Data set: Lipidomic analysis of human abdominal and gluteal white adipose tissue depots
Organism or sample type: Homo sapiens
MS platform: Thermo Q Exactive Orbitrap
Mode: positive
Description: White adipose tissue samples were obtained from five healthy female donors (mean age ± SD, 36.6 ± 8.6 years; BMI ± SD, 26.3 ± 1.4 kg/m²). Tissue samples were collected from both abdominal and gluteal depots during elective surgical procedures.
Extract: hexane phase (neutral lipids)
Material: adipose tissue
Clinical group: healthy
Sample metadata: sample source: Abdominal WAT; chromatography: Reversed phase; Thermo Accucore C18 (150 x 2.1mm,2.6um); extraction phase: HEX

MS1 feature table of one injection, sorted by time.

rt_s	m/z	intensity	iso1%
766	598.5419	3.5e5	37
766	673.4818	1.4e5	-
766	680.5844	1.3e5	-
766	424.2034	6.8e4	-
768	717.5655	1.6e5	-
768	279.1807	7.4e4	-
771	644.5627	3.8e5	44
771	678.5681	3.5e5	-
771	649.5181	2.8e5	-
771	795.6127	2.8e5	55
771	712.6090	2.6e5	42
771	411.1198	9.0e4	-
771	307.8574	7.8e4	-
774	414.2705	1.1e6	15
774	790.6569	3.9e5	59
774	769.5969	3.0e5	49
774	577.4816	2.7e5	-
774	272.9450	9.7e4	-
774	385.8737	9.7e4	-
774	490.8704	8.4e4	-
776	531.4785	1.1e6	38
776	764.6412	6.0e5	51
776	562.5207	5.3e5	38
776	704.5832	4.6e5	54
776	714.5888	3.4e5	51
776	614.5363	2.9e5	-
776	662.5737	2.7e5	-
776	709.5420	2.1e5	58
776	619.4924	1.8e5	-
776	478.8449	1.0e5	-
776	454.2938	9.8e4	-
776	385.1546	9.5e4	-
776	725.5177	9.1e4	-
776	794.6509	8.9e4	-
776	312.2257	8.6e4	-
776	692.8362	8.6e4	-
776	391.1078	8.4e4	-
776	598.5067	8.3e4	-
776	461.8297	8.0e4	-
776	459.3035	7.7e4	-
776	513.4196	7.7e4	-
776	817.5735	7.6e4	-
776	319.2848	7.3e4	-
779	419.3527	1.1e6	30
779	548.4611	2.6e5	-
779	724.6092	2.3e5	-
779	618.5458	1.8e5	-
779	696.5782	1.2e5	-
779	651.8678	9.4e4	-
779	349.0607	9.3e4	-
779	417.3465	9.3e4	-
779	342.3737	9.0e4	-
782	640.5539	1.6e5	-
782	464.8955	9.6e4	-
782	507.1390	9.4e4	-
782	699.5967	9.4e4	-
782	396.9075	8.8e4	-
782	546.4022	8.8e4	-
784	728.6061	1.0e5	-
784	730.5983	1.0e5	-
784	546.8324	9.0e4	-
784	415.1066	8.3e4	-
784	341.2329	7.6e4	-
787	441.2986	3.7e5	-
787	469.3301	1.5e5	-
787	641.8389	1.1e5	-
787	317.1155	9.0e4	-
787	308.2801	8.9e4	-
787	668.5472	7.8e4	-
787	495.8349	7.3e4	-
787	424.2032	6.9e4	-
790	901.6696	1.2e6	63
790	861.6771	3.2e5	-
790	924.7452	3.0e5	-
790	945.6776	2.1e5	-
790	337.2357	7.6e4	-
790	472.3643	7.5e4	-
792	301.1416	8.8e5	-
792	768.6354	1.4e5	-
792	600.4681	1.4e5	-
792	536.1667	1.2e5	-
792	270.2797	1.2e5	-
795	725.6128	9.4e4	-
795	427.8474	8.9e4	-
798	651.5333	1.6e5	-
798	354.8951	1.1e5	-
800	698.5936	2.7e5	-
800	818.1895	2.1e5	55
800	703.5477	1.9e5	-
800	742.6207	1.5e5	-
800	422.3269	1.4e5	-
800	255.1960	9.8e4	-
803	610.6257	1.6e6	45
803	603.5361	8.3e5	40
803	687.5352	8.3e5	42
803	666.6037	8.1e5	50
803	728.5821	7.1e5	-
803	711.5148	5.9e5	41
803	729.5853	5.7e5	-
803	682.5789	5.2e5	-
